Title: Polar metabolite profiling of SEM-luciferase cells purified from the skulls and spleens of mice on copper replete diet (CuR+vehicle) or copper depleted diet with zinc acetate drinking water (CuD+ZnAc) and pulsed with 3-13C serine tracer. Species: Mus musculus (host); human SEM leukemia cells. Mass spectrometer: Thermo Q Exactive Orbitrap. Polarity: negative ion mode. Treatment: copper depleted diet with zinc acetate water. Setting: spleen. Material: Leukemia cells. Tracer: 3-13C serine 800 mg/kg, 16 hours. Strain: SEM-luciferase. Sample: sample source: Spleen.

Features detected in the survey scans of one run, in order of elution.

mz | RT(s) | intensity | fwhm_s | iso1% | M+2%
137.105 | 421 | 1.9e5 | 13 | - | -
166.055 | 422 | 1.0e6 | 35 | - | -
148.034 | 422 | 1.0e6 | 79 | - | -
135.037 | 422 | 5.9e5 | 17 | - | -
84.009 | 422 | 3.2e5 | 49 | - | -
304.040 | 422 | 2.5e5 | 21 | - | -
101.036 | 422 | 2.3e5 | 7 | - | -
352.058 | 423 | 5.6e5 | 34 | - | -
313.024 | 423 | 5.1e5 | 17 | - | -
207.013 | 423 | 3.8e5 | 48 | - | -
86.025 | 423 | 3.8e5 | 63 | - | -
143.072 | 423 | 3.0e5 | 14 | - | -
135.025 | 424 | 1.5e6 | 24 | - | -
135.026 | 424 | 1.2e6 | 10 | - | -
76.970 | 424 | 8.7e5 | 44 | - | -
95.980 | 424 | 7.1e5 | 42 | - | -
163.032 | 424 | 6.8e5 | 6 | - | -
353.091 | 424 | 3.7e5 | 19 | - | -
88.041 | 424 | 2.6e5 | 7 | - | -
292.032 | 424 | 2.2e5 | 8 | - | -
135.036 | 425 | 1.3e6 | 25 | - | -
128.983 | 425 | 8.5e5 | 22 | - | -
151.994 | 425 | 4.1e5 | 64 | - | -
391.070 | 425 | 3.6e5 | 25 | - | -
373.079 | 425 | 3.0e5 | 8 | - | -
136.036 | 425 | 2.7e5 | 24 | - | -
116.036 | 425 | 2.6e5 | 20 | - | -
231.983 | 425 | 2.3e5 | 13 | - | -
297.244 | 425 | 2.0e5 | 10 | - | -
421.081 | 425 | 1.9e5 | 9 | - | -
380.066 | 427 | 1.0e6 | 5 | - | -
167.018 | 427 | 3.9e5 | 22 | - | -
161.036 | 427 | 2.8e5 | 10 | - | -
302.053 | 427 | 2.2e5 | 15 | - | -
206.164 | 427 | 2.0e5 | 14 | - | -
361.040 | 428 | 5.5e5 | 13 | - | -
325.096 | 428 | 2.9e5 | 9 | - | -
143.035 | 428 | 2.4e5 | 12 | - | -
333.045 | 429 | 4.9e5 | 28 | - | -
134.988 | 431 | 3.7e5 | 20 | - | -
250.029 | 431 | 3.2e5 | 7 | - | -
236.998 | 431 | 2.4e5 | 19 | - | -
154.981 | 431 | 2.2e5 | 8 | - | -
100.004 | 432 | 1.6e6 | 73 | - | -
220.984 | 432 | 1.5e6 | 14 | - | -
296.989 | 432 | 7.6e5 | 14 | - | -
222.981 | 432 | 5.8e5 | 9 | - | -
234.981 | 432 | 3.9e5 | 8 | - | -
161.027 | 432 | 3.4e5 | 25 | - | -
307.067 | 432 | 3.1e5 | 14 | - | -
135.971 | 432 | 3.0e5 | 16 | - | -
341.197 | 432 | 2.6e5 | 21 | - | -
248.974 | 434 | 2.5e6 | 94 | - | -
288.998 | 434 | 2.3e6 | 13 | - | -
192.989 | 434 | 1.8e6 | 12 | - | -
380.066 | 434 | 1.4e6 | 8 | - | -
189.022 | 434 | 1.1e6 | 7 | - | -
257.037 | 434 | 9.1e5 | 30 | - | -
107.036 | 434 | 8.9e5 | 6 | - | -
217.049 | 434 | 8.7e5 | 13 | - | -
232.984 | 434 | 8.7e5 | 12 | - | -
290.993 | 434 | 7.1e5 | 10 | - | -
194.986 | 434 | 6.3e5 | 12 | - | -
351.039 | 434 | 5.5e5 | 18 | - | -
106.041 | 434 | 4.8e5 | 6 | - | -
135.039 | 434 | 4.7e5 | 21 | - | -
156.968 | 434 | 4.4e5 | 6 | - | -
135.073 | 434 | 3.9e5 | 13 | - | -
361.059 | 434 | 3.2e5 | 13 | - | -
341.976 | 434 | 3.0e5 | 23 | - | -
246.026 | 434 | 2.8e5 | 10 | - | -
333.029 | 434 | 2.5e5 | 8 | - | -
157.037 | 434 | 2.4e5 | 14 | - | -
377.074 | 434 | 2.4e5 | 21 | - | -
74.962 | 434 | 2.4e5 | 7 | - | -
236.106 | 434 | 2.0e5 | 14 | - | -
294.992 | 435 | 1.2e6 | 13 | - | -
285.026 | 435 | 9.4e5 | 28 | - | -
202.973 | 435 | 7.2e5 | 13 | - | -
136.863 | 435 | 6.1e5 | 24 | - | -
223.000 | 435 | 3.8e5 | 12 | - | -
540.987 | 435 | 3.7e5 | 12 | - | -
354.058 | 435 | 3.4e5 | 20 | - | -
170.994 | 435 | 2.4e5 | 10 | - | -
185.010 | 436 | 1.1e6 | 20 | - | -
305.016 | 437 | 7.1e5 | 14 | - | -
298.988 | 437 | 5.2e5 | 14 | - | -
128.010 | 437 | 3.2e5 | 8 | - | -
311.063 | 438 | 1.8e6 | 13 | 16 | -
319.032 | 438 | 1.4e6 | 13 | - | -
341.074 | 438 | 8.4e5 | 14 | - | -
323.043 | 438 | 7.4e5 | 15 | - | -
275.047 | 438 | 7.1e5 | 23 | - | -
385.064 | 438 | 6.8e5 | 25 | - | -
316.037 | 438 | 5.6e5 | 17 | - | -
187.025 | 438 | 5.2e5 | 15 | - | -
279.038 | 438 | 4.4e5 | 25 | - | -
206.031 | 439 | 8.1e5 | 35 | - | -
156.002 | 439 | 5.1e5 | 38 | - | -
338.046 | 439 | 5.1e5 | 16 | - | -
198.005 | 439 | 4.5e5 | 17 | - | -
100.988 | 439 | 3.8e5 | 34 | - | -
88.012 | 439 | 3.6e5 | 28 | - | -
118.015 | 439 | 3.2e5 | 21 | - | -
350.054 | 439 | 3.1e5 | 28 | - | -
132.868 | 440 | 2.0e6 | 36 | - | -
218.031 | 440 | 1.9e6 | 28 | - | -
134.865 | 440 | 1.5e6 | 18 | - | -
158.994 | 440 | 1.1e6 | 15 | - | -
288.042 | 440 | 9.9e5 | 12 | - | -
174.962 | 440 | 4.7e5 | 9 | - | -
322.049 | 440 | 4.0e5 | 21 | - | -
393.050 | 440 | 3.9e5 | 12 | - | -
334.059 | 440 | 3.7e5 | 15 | - | -
317.016 | 440 | 3.6e5 | 21 | - | -
157.014 | 440 | 3.6e5 | 14 | - | -
317.033 | 442 | 1.7e6 | 15 | - | -
189.004 | 442 | 1.4e6 | 17 | - | -
368.056 | 442 | 1.0e6 | 10 | - | -
246.058 | 442 | 9.8e5 | 48 | - | -
108.902 | 442 | 5.1e5 | 14 | - | -
71.014 | 443 | 3.1e6 | 16 | - | -
94.925 | 443 | 2.9e6 | 37 | - | -
318.052 | 443 | 1.4e6 | 21 | - | -
160.992 | 443 | 1.1e6 | 16 | - | -
200.021 | 443 | 8.3e5 | 12 | - | -
335.027 | 443 | 6.4e5 | 15 | - | -
217.030 | 443 | 3.9e5 | 7 | - | -
347.044 | 444 | 1.4e6 | 29 | - | -
409.100 | 444 | 5.5e5 | 18 | - | -
154.994 | 444 | 4.8e5 | 26 | - | -
267.073 | 444 | 4.7e5 | 22 | - | -
373.079 | 444 | 3.5e5 | 9 | - | -
144.968 | 445 | 2.2e6 | 13 | - | -
570.999 | 445 | 4.4e5 | 14 | - | -
174.964 | 446 | 9.9e5 | 9 | - | -
175.015 | 447 | 1.8e6 | 11 | - | -
245.007 | 447 | 6.1e5 | 6 | - | -
96.922 | 447 | 5.2e5 | 40 | - | -
211.987 | 447 | 4.3e5 | 11 | - | -
112.988 | 449 | 2.7e6 | 42 | - | -
178.033 | 449 | 6.2e5 | 15 | - | -
346.047 | 449 | 5.7e5 | 17 | - | -
303.050 | 449 | 5.3e5 | 17 | - | -
313.007 | 450 | 8.2e5 | 15 | - | -
234.082 | 450 | 5.3e5 | 10 | - | -
100.012 | 450 | 3.3e5 | 31 | - | -
145.002 | 451 | 1.2e6 | 14 | - | -
170.834 | 451 | 1.1e6 | 15 | - | -
168.837 | 451 | 8.9e5 | 18 | - | -
323.964 | 451 | 6.9e5 | 13 | - | -
376.043 | 451 | 4.5e5 | 7 | - | -
130.957 | 451 | 4.1e5 | 18 | - | -
219.051 | 452 | 2.6e6 | 31 | - | -
286.001 | 452 | 1.4e6 | 11 | - | -
145.029 | 452 | 1.0e6 | 24 | - | -
222.992 | 452 | 9.4e5 | 23 | - | -
216.000 | 452 | 5.6e5 | 6 | - | -
145.005 | 453 | 2.8e6 | 21 | - | -
196.986 | 453 | 1.5e6 | 26 | - | -
285.990 | 453 | 1.1e6 | 14 | - | -
159.845 | 453 | 9.8e5 | 14 | - | -
344.032 | 453 | 6.1e5 | 16 | - | -
836.680 | 453 | 5.2e5 | 6 | - | -
242.177 | 453 | 4.4e5 | 10 | - | -
102.020 | 453 | 3.1e5 | 5 | - | -
215.068 | 454 | 3.0e6 | 13 | - | -
216.994 | 454 | 2.4e6 | 24 | - | -
244.023 | 454 | 1.3e6 | 37 | - | -
214.013 | 454 | 4.9e5 | 7 | - | -
253.057 | 454 | 4.8e5 | 11 | - | -
164.836 | 455 | 1.4e6 | 16 | - | -
291.073 | 455 | 6.6e5 | 6 | - | -
562.955 | 455 | 6.3e5 | 22 | - | -
163.840 | 455 | 4.9e5 | 13 | - | -
299.022 | 455 | 4.0e5 | 17 | - | -
340.204 | 455 | 3.8e5 | 14 | - | -
329.033 | 457 | 2.7e6 | 13 | 15 | -
247.046 | 457 | 2.1e6 | 29 | - | -
345.028 | 457 | 1.9e6 | 13 | - | -
178.976 | 457 | 7.2e5 | 23 | - | -
328.037 | 457 | 6.5e5 | 11 | - | -
91.717 | 457 | 5.2e5 | 33 | - | -
321.967 | 458 | 1.9e6 | 15 | - | -
838.012 | 458 | 1.0e6 | 10 | 46 | -
130.889 | 458 | 1.0e6 | 7 | - | -
161.843 | 458 | 9.6e5 | 14 | - | -
195.977 | 458 | 7.6e5 | 15 | - | -
128.893 | 458 | 7.2e5 | 15 | - | -
108.902 | 458 | 4.1e5 | 14 | - | -
89.970 | 458 | 3.4e5 | 11 | - | -
70.946 | 459 | 1.6e6 | 22 | - | -
140.983 | 459 | 8.0e5 | 17 | - | -
142.973 | 459 | 8.0e5 | 15 | - | -
439.150 | 460 | 1.3e6 | 15 | - | -
198.983 | 460 | 5.4e5 | 28 | - | -
144.967 | 461 | 2.8e6 | 7 | - | -
72.943 | 461 | 2.2e6 | 20 | - | -
199.805 | 461 | 2.1e6 | 13 | - | -
174.041 | 461 | 9.2e5 | 26 | - | -
